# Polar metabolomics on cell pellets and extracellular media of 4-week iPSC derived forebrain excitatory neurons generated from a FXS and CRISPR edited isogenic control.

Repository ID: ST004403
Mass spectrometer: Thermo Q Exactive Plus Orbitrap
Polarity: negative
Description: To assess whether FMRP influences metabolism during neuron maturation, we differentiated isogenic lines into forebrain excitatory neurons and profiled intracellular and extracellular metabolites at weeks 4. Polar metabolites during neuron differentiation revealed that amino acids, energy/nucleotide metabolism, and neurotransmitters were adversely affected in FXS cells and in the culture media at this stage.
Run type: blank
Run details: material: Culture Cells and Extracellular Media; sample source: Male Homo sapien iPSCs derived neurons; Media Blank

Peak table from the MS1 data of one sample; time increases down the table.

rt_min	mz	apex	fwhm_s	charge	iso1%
5.71	230.104	7.5e5	4	-	-
5.71	118.004	7.0e5	17	-	-
5.71	182.046	6.4e5	21	-	-
5.71	176.057	5.7e5	16	-	-
5.71	177.041	5.3e5	24	-	-
5.71	100.998	5.2e5	11	-	-
5.71	217.073	4.8e5	24	-	-
5.71	242.105	4.8e5	9	-	-
5.71	207.088	4.4e5	23	-	-
5.71	223.073	4.0e5	11	-	-
5.71	215.068	3.8e5	16	-	-
5.71	153.030	3.7e5	58	-	-
5.71	100.003	3.6e5	16	-	-
5.71	150.038	3.5e5	13	-	-
5.71	153.066	3.3e5	23	-	-
5.71	160.070	3.3e5	43	-	-
5.71	271.095	3.1e5	8	-	-
5.71	119.035	3.1e5	23	-	-
5.71	180.041	3.0e5	23	-	-
5.71	137.071	3.0e5	61	-	-
5.71	249.089	2.7e5	3	-	-
5.71	253.121	2.7e5	7	-	-
5.71	281.116	2.6e5	4	-	-
5.71	139.014	2.6e5	24	-	-
5.71	294.111	2.6e5	3	-	-
5.71	227.068	2.6e5	14	-	-
5.71	278.116	2.6e5	8	-	-
5.71	257.079	2.6e5	4	-	-
5.71	238.074	2.5e5	4	-	-
5.71	254.105	2.5e5	10	-	-
5.71	222.078	2.5e5	15	-	-
5.71	280.096	2.4e5	7	-	-
5.71	194.056	2.4e5	23	-	-
5.71	231.088	2.4e5	17	-	-
5.71	239.068	2.4e5	10	-	-
5.71	201.041	2.3e5	18	-	-
5.71	107.060	2.3e5	36	-	-
5.71	259.095	2.2e5	11	-	-
5.71	221.068	2.2e5	13	-	-
5.71	268.095	2.2e5	14	-	-
5.71	254.116	2.2e5	3	-	-
5.71	233.104	2.1e5	3	-	-
5.71	242.068	2.0e5	10	-	-
5.71	279.100	2.0e5	4	-	-
5.71	225.078	1.9e5	3	-	-
5.71	321.122	1.9e5	3	-	-
5.71	248.079	1.9e5	3	-	-
5.71	256.120	1.9e5	3	-	-
5.71	265.084	1.8e5	4	-	-
5.71	285.111	1.8e5	8	-	-
5.71	260.078	1.8e5	8	-	-
5.71	244.120	1.8e5	13	-	-
5.71	270.111	1.7e5	17	-	-
5.71	273.111	1.7e5	17	-	-
5.71	245.115	1.7e5	10	-	-
5.71	296.127	1.7e5	11	-	-
5.71	229.073	1.7e5	17	-	-
5.71	283.095	1.7e5	4	-	-
5.71	229.109	1.7e5	4	-	-
5.71	256.095	1.6e5	11	-	-
5.71	265.121	1.6e5	7	-	-
5.71	261.111	1.6e5	3	-	-
5.71	266.080	1.6e5	3	-	-
5.71	83.032	1.5e5	7	-	-
5.71	308.127	1.5e5	8	-	-
5.71	252.089	1.5e5	10	-	-
5.71	298.106	1.4e5	6	-	-
5.71	167.045	1.4e5	8	-	-
5.71	290.116	1.4e5	8	-	-
5.71	310.143	1.4e5	3	-	-
5.71	419.172	1.4e5	4	-	-
5.71	378.145	1.4e5	3	-	-
5.71	305.127	1.4e5	3	-	-
5.71	263.105	1.3e5	14	-	-
5.71	260.115	1.3e5	8	-	-
5.73	188.093	4.5e5	24	-	-
5.73	96.044	2.6e5	47	-	-
5.73	281.249	2.0e5	40	-	-
5.73	269.213	1.4e5	41	-	-
5.75	116.049	7.8e5	17	-	-
5.75	188.057	7.7e5	58	-	-
5.75	176.046	5.7e5	24	-	-
5.75	211.073	5.3e5	24	-	-
5.75	165.041	3.6e5	23	-	-
5.75	157.076	2.5e5	14	-	-
5.75	219.077	2.3e5	10	-	-
5.75	134.054	2.1e5	17	-	-
5.75	192.089	2.0e5	7	-	-
5.75	199.081	1.6e5	10	-	-
5.75	224.057	1.3e5	11	-	-
5.78	150.030	1.1e6	28	-	-
5.78	147.030	6.7e5	24	-	-
5.78	79.955	5.2e5	6	-	-
5.78	135.019	5.1e5	23	-	-
5.78	115.029	4.7e5	53	-	-
5.78	84.027	3.3e5	23	-	-
5.78	141.030	3.2e5	23	-	-
5.78	94.040	3.1e5	28	-	-
5.78	142.065	2.8e5	17	-	-
5.78	164.057	2.3e5	6	-	-
